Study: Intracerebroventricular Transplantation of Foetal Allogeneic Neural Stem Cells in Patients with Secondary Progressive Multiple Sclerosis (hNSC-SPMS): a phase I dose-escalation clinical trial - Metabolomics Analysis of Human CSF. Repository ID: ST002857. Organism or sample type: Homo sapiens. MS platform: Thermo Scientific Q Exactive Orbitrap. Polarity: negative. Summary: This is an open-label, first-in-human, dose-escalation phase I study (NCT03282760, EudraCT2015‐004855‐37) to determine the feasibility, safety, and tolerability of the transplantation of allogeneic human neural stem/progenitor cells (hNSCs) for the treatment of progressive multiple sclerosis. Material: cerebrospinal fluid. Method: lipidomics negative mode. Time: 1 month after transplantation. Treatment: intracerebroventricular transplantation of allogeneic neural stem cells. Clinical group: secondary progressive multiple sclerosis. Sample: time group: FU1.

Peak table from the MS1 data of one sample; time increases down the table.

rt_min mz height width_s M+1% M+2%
2.50 467.2868 5.5e4 4 - -
2.50 192.9806 5.4e4 12 - -
2.50 327.0937 4.4e4 3 - -
2.50 451.0233 7.5e4 7 - -
2.50 305.1976 6.5e4 24 - -
2.50 303.0031 5.5e4 3 - -
2.50 343.0371 5.3e4 4 - -
2.50 182.0816 4.5e4 71 - -
2.50 448.1185 3.9e4 4 - -
2.51 613.0765 1.0e5 4 - -
2.51 506.0520 5.5e4 19 - -
2.51 242.1756 5.1e4 4 - -
2.52 525.0412 6.4e4 8 - -
2.52 576.0713 5.0e4 4 - -
2.52 207.1136 4.8e4 3 - -
2.55 849.2207 1.1e5 8 - -
2.55 355.0007 1.1e5 12 - -
2.55 432.1237 8.5e4 7 - -
2.55 211.1084 8.2e4 11 - -
2.55 669.1211 6.9e4 6 - -
2.58 271.0131 1.1e5 15 - -
2.58 243.0356 9.5e4 25 - -
2.58 171.1382 9.2e4 26 - -
2.59 851.2200 1.1e5 8 - -
2.59 224.6724 1.1e5 15 - -
2.59 526.0912 9.1e4 9 - -
2.59 166.0466 7.4e4 14 - -
2.62 167.0438 9.1e4 4 - -
2.62 580.0707 6.6e4 4 - -
2.63 417.3227 1.1e5 4 - -
2.64 909.1874 1.1e5 5 - -
2.64 850.2217 9.3e4 4 - -
2.64 511.1174 9.3e4 10 - -
2.64 358.9929 6.4e4 12 - -
2.65 397.0667 1.1e5 12 - -
2.65 297.5803 6.5e4 12 - -
2.65 661.0277 4.6e4 4 - -
2.65 151.0865 3.9e4 3 - -
2.66 338.9904 9.4e4 4 - -
2.66 181.0975 5.8e4 8 - -
2.67 407.2652 7.4e4 13 - -
2.67 169.0973 5.3e4 5 - -
2.68 699.0763 7.8e4 6 - -
2.68 585.0992 7.1e4 8 - -
2.68 138.0548 3.8e4 5 - -
2.69 1062.1848 8.3e4 4 - -
2.69 700.0773 8.0e4 4 - -
2.71 274.9720 1.1e5 7 - -
2.71 359.0124 1.1e5 31 - -
2.71 333.1383 1.0e5 8 - -
2.71 343.0369 6.5e4 7 - -
2.73 430.0175 1.1e5 9 - -
2.73 418.9596 7.2e4 5 - -
2.73 163.0867 6.4e4 21 - -
2.73 149.0709 4.7e4 8 - -
2.75 179.9043 1.1e5 16 - -
2.75 371.1207 8.8e4 11 - -
2.75 242.0385 8.1e4 13 - -
2.76 242.1757 7.1e4 14 - -
2.76 397.2435 6.4e4 8 - -
2.76 173.0243 6.1e4 10 - -
2.76 192.9806 4.6e4 4 - -
2.78 213.1853 9.3e4 16 - -
2.80 1061.1850 1.2e5 11 - -
2.80 146.9648 1.0e5 19 - -
2.80 316.0577 8.6e4 16 - -
2.80 734.0665 8.4e4 9 - -
2.80 822.1166 7.3e4 9 - -
2.80 737.0951 6.4e4 5 - -
2.80 159.9746 6.1e4 21 - -
2.81 390.3129 9.3e4 17 - -
2.81 161.0446 4.4e4 13 - -
2.82 460.8340 1.1e5 11 - -
2.82 311.1692 7.1e4 20 - -
2.84 179.0556 1.1e5 7 - -
2.84 217.0389 8.6e4 4 - -
2.84 223.1447 8.3e4 87 - -
2.84 137.0264 6.1e4 17 - -
2.84 311.2956 5.7e4 6 - -
2.85 436.2064 1.0e5 5 - -
2.85 365.2667 6.3e4 3 - -
2.85 141.0658 3.8e4 4 - -
2.87 150.0662 6.5e4 16 - -
2.88 355.0341 9.4e4 5 - -
2.89 551.1473 1.1e5 7 - -
2.89 655.0670 1.1e5 15 - -
2.89 355.0177 9.0e4 7 - -
2.89 1116.2131 7.6e4 7 - -
2.89 461.8407 9.5e4 7 - -
2.91 168.0400 8.6e4 6 - -
2.91 343.0529 8.3e4 5 - -
2.91 599.0781 6.8e4 8 - -
2.94 167.0435 1.1e5 9 - -
2.94 152.0049 6.3e4 9 - -
2.95 673.1502 8.9e4 6 - -
2.95 150.0663 8.5e4 44 - -
2.96 823.1672 6.2e4 4 - -
2.96 239.4441 5.1e4 3 - -
2.96 238.6733 4.1e4 9 - -
2.97 747.3880 7.6e4 4 - -
